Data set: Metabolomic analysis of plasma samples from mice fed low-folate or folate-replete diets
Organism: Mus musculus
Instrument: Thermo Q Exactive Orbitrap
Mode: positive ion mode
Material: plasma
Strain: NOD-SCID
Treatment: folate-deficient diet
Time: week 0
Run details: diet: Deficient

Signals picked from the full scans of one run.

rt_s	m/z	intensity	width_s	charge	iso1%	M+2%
348	102.091	2.5e5	10	-	-	-
348	310.130	2.3e5	12	-	-	-
348	258.095	2.1e5	8	-	-	-
348	109.065	1.6e5	13	-	-	-
348	657.202	1.4e5	17	-	-	-
348	132.085	1.2e5	15	-	-	-
348	757.554	1.2e5	12	-	-	-
350	172.097	7.1e5	17	-	-	-
350	127.039	4.2e5	15	-	-	-
350	155.070	3.8e5	14	-	-	-
350	173.081	3.2e5	13	-	-	-
350	205.119	3.1e5	7	-	-	-
350	202.108	2.8e5	16	-	-	-
350	789.614	2.6e5	17	-	-	-
350	229.118	2.1e5	25	-	-	-
350	174.149	1.5e5	31	-	-	-
350	307.186	1.4e5	14	-	-	-
350	81.070	1.2e5	17	-	-	-
350	370.052	1.2e5	16	-	-	-
351	204.201	8.6e5	5	-	-	-
351	325.053	3.7e5	21	-	-	-
351	126.091	2.5e5	18	-	-	-
351	189.087	1.6e5	16	-	-	-
351	380.173	1.5e5	13	-	-	-
351	234.918	1.3e5	17	-	-	-
352	204.104	3.0e5	13	-	-	-
352	77.073	1.9e5	8	-	-	-
352	833.423	1.9e5	9	-	-	-
352	152.071	1.8e5	21	-	-	-
352	139.075	1.8e5	27	-	-	-
352	372.201	1.5e5	13	-	-	-
352	216.098	1.5e5	8	-	-	-
352	189.149	1.1e5	15	-	-	-
353	204.139	5.0e5	22	-	-	-
353	204.101	3.5e5	9	-	-	-
353	204.147	2.5e5	12	-	-	-
353	205.136	1.8e5	6	-	-	-
353	434.334	1.4e5	12	-	-	-
354	204.199	1.2e6	16	-	-	-
354	236.073	1.8e5	30	-	-	-
354	353.207	1.4e5	17	-	-	-
354	447.346	1.2e5	13	-	-	-
354	181.122	1.1e5	16	-	-	-
354	173.137	1.1e5	24	-	-	-
354	477.280	1.1e5	21	-	-	-
355	98.071	2.7e5	10	-	-	-
355	346.186	1.9e5	17	-	-	-
355	326.159	1.7e5	9	-	-	-
355	835.409	1.5e5	22	-	-	-
355	198.074	1.1e5	13	-	-	-
356	115.112	4.7e5	16	-	-	-
356	267.120	2.7e5	20	-	-	-
356	226.118	1.4e5	26	-	-	-
358	172.169	8.2e5	22	-	-	-
358	176.092	5.4e5	13	-	-	-
358	212.084	4.4e5	19	-	-	-
358	100.112	3.6e5	13	-	-	-
358	207.130	3.3e5	14	-	-	-
358	123.964	3.2e5	99	-	-	-
358	400.243	2.8e5	101	-	-	-
358	677.210	2.4e5	27	-	-	-
358	228.098	1.9e5	19	-	-	-
358	209.117	1.6e5	19	-	-	-
359	205.121	1.2e6	19	-	-	-
359	145.050	1.1e6	21	-	-	-
359	168.069	4.0e5	11	-	-	-
359	84.081	4.0e5	20	-	-	-
359	102.091	3.6e5	16	-	-	-
359	257.149	3.5e5	14	-	-	-
359	160.133	2.4e5	20	-	-	-
359	109.101	1.6e5	28	-	-	-
359	314.195	1.3e5	10	-	-	-
359	182.092	1.1e5	8	-	-	-
360	136.105	5.6e5	131	-	-	-
360	204.089	3.7e5	11	-	-	-
360	529.348	3.2e5	14	-	-	-
360	813.682	2.4e5	18	-	-	-
360	159.065	2.0e5	16	-	-	-
360	423.182	1.8e5	9	-	-	-
360	147.984	1.7e5	22	-	-	-
360	199.169	1.6e5	22	-	-	-
360	212.896	1.3e5	13	-	-	-
360	126.055	1.3e5	10	-	-	-
361	168.090	7.1e5	15	-	-	-
361	383.217	6.0e5	104	-	-	-
361	212.104	2.9e5	21	-	-	-
361	227.127	2.7e5	14	-	-	-
361	121.028	2.6e5	19	-	-	-
361	136.064	1.6e5	6	-	-	-
361	832.583	1.6e5	30	-	-	-
361	458.286	1.5e5	27	-	-	-
361	154.044	1.2e5	7	-	-	-
362	179.005	7.1e5	15	-	-	-
362	376.232	3.0e5	29	-	-	-
362	235.080	2.8e5	76	-	-	-
362	327.008	2.4e5	225	-	-	-
362	158.081	1.9e5	24	-	-	-
362	243.134	1.7e5	12	-	-	-
362	342.227	1.4e5	13	-	-	-
362	180.102	1.3e5	21	-	-	-
363	177.088	4.2e5	19	-	-	-
363	828.750	2.6e5	36	-	-	-
363	749.275	2.0e5	8	-	-	-
363	127.073	1.8e5	7	-	-	-
363	381.174	1.7e5	9	-	-	-
363	269.124	1.6e5	14	-	-	-
363	191.106	1.5e5	20	-	-	-
365	747.270	1.3e6	16	-	-	-
365	168.077	1.0e6	18	-	-	-
365	132.095	7.3e5	19	-	-	-
365	137.040	5.7e5	8	-	-	-
365	156.077	5.5e5	21	-	-	-
365	212.084	5.3e5	19	-	-	-
365	827.748	4.9e5	20	3	99	-
365	106.086	4.5e5	9	-	-	-
365	193.134	4.1e5	22	-	-	-
365	833.757	3.1e5	27	-	-	-
365	137.027	2.8e5	14	-	-	-
365	149.060	2.0e5	7	-	-	-
365	445.164	1.8e5	71	-	-	-
366	121.966	5.4e5	159	-	-	-
366	835.603	4.8e5	70	-	-	-
366	84.284	3.3e5	14	-	-	-
366	176.066	3.3e5	40	-	-	-
366	281.149	2.5e5	11	-	-	-
366	80.049	1.8e5	32	-	-	-
366	384.220	1.8e5	20	-	-	-
367	132.107	4.3e5	8	-	-	-
367	134.106	3.6e5	14	-	-	-
367	762.589	3.5e5	29	-	-	-
367	420.318	3.3e5	35	-	-	-
367	221.034	3.3e5	19	-	-	-
367	132.097	3.3e5	12	-	-	-
367	772.582	2.6e5	13	-	-	-
367	369.351	2.2e5	30	-	-	-
367	87.399	2.2e5	26	-	-	-
367	373.061	2.2e5	15	-	-	-
367	74.087	2.1e5	13	-	-	-
367	150.027	1.9e5	15	-	-	-
367	134.109	1.6e5	9	-	-	-
367	84.396	1.4e5	7	-	-	-
368	321.201	5.3e5	11	-	-	-
368	388.218	4.0e5	11	-	-	-
368	119.035	2.7e5	18	-	-	-
368	496.339	2.7e5	41	-	-	-
368	270.084	2.4e5	22	-	-	-
368	203.081	1.9e5	13	-	-	-
368	755.290	1.7e5	7	-	-	-
369	138.043	1.5e6	18	-	-	-
369	809.585	3.8e5	46	-	-	-
369	91.107	2.8e5	18	-	-	-
369	86.117	2.2e5	15	-	-	-
369	292.066	2.1e5	19	-	-	-
369	131.107	1.9e5	39	-	-	-
370	332.096	9.7e5	18	-	-	-
370	118.100	7.6e5	9	-	-	-
370	137.040	7.3e5	14	-	-	-
370	748.271	5.7e5	18	-	-	-
370	781.553	2.9e5	52	-	-	-
370	754.285	2.2e5	23	-	-	-
372	537.168	9.8e5	13	1	19	-
372	400.182	4.1e5	16	-	-	-
372	248.170	3.7e5	202	-	-	-
372	313.052	3.2e5	13	-	-	-
372	152.082	2.3e5	11	-	-	-
373	159.028	8.6e5	18	-	-	-
373	733.254	7.8e5	11	-	-	-
373	502.157	6.2e5	18	-	-	-
373	291.078	2.2e5	14	-	-	-
374	560.153	9.9e5	14	-	-	-
374	186.087	9.3e5	16	-	-	-
374	115.112	5.7e5	138	-	-	-
374	174.112	5.4e5	20	-	-	-
374	575.124	4.3e5	15	-	-	-
374	277.175	4.2e5	11	-	-	-
374	110.071	4.0e5	19	-	-	-
374	82.065	2.8e5	20	-	-	-
374	86.098	2.0e5	8	-	-	-
375	118.077	5.2e5	8	-	-	-
375	118.097	4.5e5	12	-	-	-
375	232.129	4.2e5	15	-	-	-
375	813.617	3.5e5	22	-	-	-
375	215.102	2.7e5	26	-	-	-
375	129.055	1.9e5	11	-	-	-
375	756.551	1.7e5	29	-	-	-
376	734.257	4.5e5	14	-	-	-
376	149.060	1.6e5	21	-	-	-
378	118.067	7.6e5	4	-	-	-
378	118.075	5.1e5	14	-	-	-
378	168.063	4.2e5	18	-	-	-
378	199.180	3.9e5	29	-	-	-
378	212.012	2.8e5	33	-	-	-
378	288.192	2.6e5	20	-	-	-
378	152.071	1.7e5	16	-	-	-
379	151.057	4.6e5	7	-	-	-
379	150.052	4.5e5	5	-	-	-
379	83.049	1.5e5	15	-	-	-
380	188.060	7.4e5	12	-	-	-
380	253.006	4.1e5	18	-	-	-
380	189.067	3.5e5	7	-	-	-
380	215.139	2.7e5	15	-	-	-
380	84.044	2.1e5	34	-	-	-
380	150.067	1.9e5	12	-	-	-
380	135.036	1.5e5	9	-	-	-
380	84.508	1.3e5	28	-	-	-
380	87.510	1.2e5	13	-	-	-
381	810.599	1.2e6	80	-	-	-
381	302.207	1.1e6	21	-	-	-
381	185.165	5.8e5	29	-	-	-
381	150.009	2.8e5	18	-	-	-
381	174.124	2.4e5	11	-	-	-
381	109.101	2.3e5	146	-	-	-
381	745.218	2.0e5	15	-	-	-
381	213.978	1.9e5	11	-	-	-
381	231.124	1.9e5	19	-	-	-
381	832.582	1.9e5	22	-	-	-
381	194.022	1.8e5	15	-	-	-
381	814.626	1.6e5	27	-	-	-
381	74.023	1.5e5	6	-	-	-
381	212.139	1.3e5	13	-	-	-
381	416.028	1.3e5	29	-	-	-
382	164.092	1.4e6	14	-	-	-
382	205.087	5.9e5	9	-	-	-
382	84.285	3.8e5	42	-	-	-
382	87.026	3.7e5	12	-	-	-
382	244.056	2.5e5	19	-	-	-
382	155.075	2.3e5	14	-	-	-
382	460.148	2.0e5	20	-	-	-
382	773.586	1.9e5	20	-	-	-
382	272.150	1.9e5	8	-	-	-
383	155.069	1.4e6	13	-	-	-
383	249.061	1.2e6	21	1	13	-
383	807.571	7.3e5	55	-	-	-
383	145.105	2.6e5	19	-	-	-
383	74.060	2.0e5	26	-	-	-
383	84.396	1.8e5	19	-	-	-
383	255.005	1.8e5	15	-	-	-
383	495.160	1.8e5	7	-	-	-
383	438.179	1.7e5	19	-	-	-
383	267.126	1.4e5	11	-	-	-
383	87.044	1.2e5	15	-	-	-
385	765.226	8.1e5	18	1	51	-
385	151.058	6.8e5	11	-	-	-
385	117.057	6.8e5	15	-	-	-
385	140.044	6.3e5	14	-	-	-
385	107.065	4.9e5	13	-	-	-
385	160.076	4.7e5	16	-	-	-
385	189.068	4.4e5	13	-	-	-
385	365.207	3.4e5	81	-	-	-
385	134.031	3.4e5	13	-	-	-
385	212.175	3.2e5	30	-	-	-
385	211.980	2.8e5	16	-	-	-
385	814.685	2.2e5	15	-	-	-
385	283.074	1.8e5	14	-	-	-
385	303.210	1.6e5	15	-	-	-
385	259.020	1.5e5	15	-	-	-
385	91.054	1.5e5	22	-	-	-
385	283.140	1.1e5	12	-	-	-
386	243.053	1.4e6	18	-	-	-
386	130.065	8.0e5	16	-	-	-
386	117.091	6.7e5	218	-	-	-
386	142.065	6.0e5	15	-	-	-
386	206.095	5.8e5	13	-	-	-
386	150.065	5.0e5	14	-	-	-
386	431.168	2.4e5	14	-	-	-
386	133.072	1.8e5	12	-	-	-
387	834.599	9.1e5	60	-	-	-
387	703.573	5.9e5	73	1	42	-
387	186.124	4.4e5	86	-	-	-
387	157.072	3.3e5	13	-	-	-
387	81.045	2.7e5	14	-	-	-
387	111.059	2.6e5	13	-	-	-
387	87.399	2.3e5	13	-	-	-
387	108.060	1.9e5	11	-	-	-
387	150.011	1.7e5	14	-	-	-
387	245.051	1.5e5	8	-	-	-
387	163.133	1.4e5	48	-	-	-
387	91.040	1.2e5	7	-	-	-
388	806.568	1.3e6	73	-	-	-
388	812.613	5.6e5	80	-	-	-
388	115.054	4.7e5	14	-	-	-
388	734.567	2.5e5	20	-	-	-
389	785.586	7.0e5	75	-	-	-
389	771.240	5.6e5	15	1	36	-
389	416.184	5.3e5	20	1	22	-
389	188.004	5.0e5	6	-	-	-
389	188.082	3.6e5	15	-	-	-
389	176.128	3.2e5	15	-	-	-
389	205.021	2.4e5	18	-	-	-
389	171.063	2.2e5	16	-	-	-
389	173.154	1.8e5	79	-	-	-
389	265.035	1.7e5	15	-	-	-
389	212.077	1.5e5	9	-	-	-
389	251.054	1.3e5	5	-	-	-
389	87.510	1.3e5	12	-	-	-
389	420.331	1.3e5	13	-	-	-
389	280.121	1.1e5	17	-	-	-
390	88.076	7.4e5	11	-	-	-
390	318.154	1.5e5	26	-	-	-
390	328.211	1.2e5	25	-	-	-
390	99.055	1.1e5	39	-	-	-
390	150.077	1.1e5	19	-	-	-
392	212.106	8.6e5	77	-	-	-
392	212.081	3.7e5	21	-	-	-
392	212.178	3.5e5	48	-	-	-
392	138.097	3.0e5	8	-	-	-
392	332.134	2.3e5	20	-	-	-
392	147.984	1.9e5	15	-	-	-
392	150.027	1.8e5	92	-	-	-
392	125.107	1.6e5	83	-	-	-
392	767.229	1.6e5	16	-	-	-
392	126.091	1.2e5	32	-	-	-
392	284.149	1.2e5	15	-	-	-
392	178.086	1.1e5	14	-	-	-
393	155.045	8.7e5	24	-	-	-
393	194.085	7.0e5	77	-	-	-
393	515.333	4.6e5	18	1	28	-
393	312.111	3.9e5	20	-	-	-
393	100.050	2.5e5	11	-	-	-
393	203.139	2.3e5	15	-	-	-
393	210.899	1.7e5	43	-	-	-
393	349.142	1.7e5	18	-	-	-
394	282.119	9.2e5	17	-	-	-
394	172.097	3.5e5	20	-	-	-
394	218.175	2.3e5	15	-	-	-
394	139.052	2.2e5	8	-	-	-
394	207.104	1.9e5	4	-	-	-
394	818.269	1.5e5	18	-	-	-
394	318.124	1.4e5	13	-	-	-
394	587.307	1.3e5	11	-	-	-
394	251.139	1.2e5	14	-	-	-
395	292.175	2.0e5	14	-	-	-
395	212.112	1.7e5	7	-	-	-
395	393.176	1.6e5	12	-	-	-
395	93.057	1.4e5	13	-	-	-
395	136.062	1.3e5	57	-	-	-
395	334.093	1.3e5	14	-	-	-
395	156.138	1.2e5	37	-	-	-
395	151.112	1.2e5	37	-	-	-
396	212.015	3.5e5	31	-	-	-
396	138.062	2.1e5	11	-	-	-
396	326.844	2.0e5	40	-	-	-
396	312.120	1.6e5	14	-	-	-
396	153.091	1.2e5	19	-	-	-
397	88.076	8.4e5	5	-	-	-
397	137.060	2.1e5	15	-	-	-
397	212.078	1.6e5	38	-	-	-
397	140.082	1.4e5	25	-	-	-
397	537.315	1.3e5	14	-	-	-
399	103.955	5.9e5	103	-	-	-
399	155.107	3.8e5	58	-	-	-
399	497.133	3.2e5	26	-	-	-
399	207.124	2.9e5	61	-	-	-
399	190.107	2.7e5	26	-	-	-
399	171.076	2.5e5	18	-	-	-
399	138.099	1.8e5	8	-	-	-
399	194.886	1.1e5	34	-	-	-
400	196.072	9.4e5	13	-	-	-
400	199.064	3.5e5	14	-	-	-
400	212.109	3.1e5	96	-	-	-
400	234.918	1.5e5	38	-	-	-
401	211.069	7.8e5	14	-	-	-
401	276.195	4.6e5	108	-	-	-
401	237.911	4.5e5	48	-	-	-
401	144.066	4.3e5	19	-	-	-
401	109.063	3.7e5	7	-	-	-
401	423.182	3.2e5	60	-	-	-
401	162.076	3.1e5	18	-	-	-
401	676.207	1.9e5	19	-	-	-
401	154.044	1.6e5	54	-	-	-
401	236.916	1.4e5	34	-	-	-
401	231.134	1.3e5	34	-	-	-
401	341.148	1.2e5	7	-	-	-
401	173.042	1.1e5	8	-	-	-
402	130.061	9.5e5	12	-	-	-
402	172.060	6.7e5	14	-	-	-
402	266.075	5.1e5	15	-	-	-
402	204.087	4.5e5	18	-	-	-
402	129.066	3.1e5	27	-	-	-
402	519.116	2.0e5	24	-	-	-
402	222.097	1.9e5	12	-	-	-
402	192.888	1.5e5	39	-	-	-
402	182.067	1.4e5	12	-	-	-
402	211.169	1.1e5	7	-	-	-
403	139.058	1.0e6	7	-	-	-
403	487.178	6.0e5	11	1	22	-
403	455.180	5.1e5	13	1	17	-
403	244.079	3.6e5	40	-	-	-
403	126.055	3.2e5	17	-	-	-
403	369.351	2.5e5	17	-	-	-
403	154.086	2.0e5	26	-	-	-
403	176.092	1.4e5	19	-	-	-
405	212.175	3.2e5	9	-	-	-
405	212.081	2.9e5	26	-	-	-
405	186.076	2.5e5	22	-	-	-
405	167.082	1.9e5	50	-	-	-
405	212.033	1.1e5	14	-	-	-
406	172.133	9.1e5	179	-	-	-
406	90.091	8.2e5	18	-	-	-
406	119.016	4.0e5	13	-	-	-
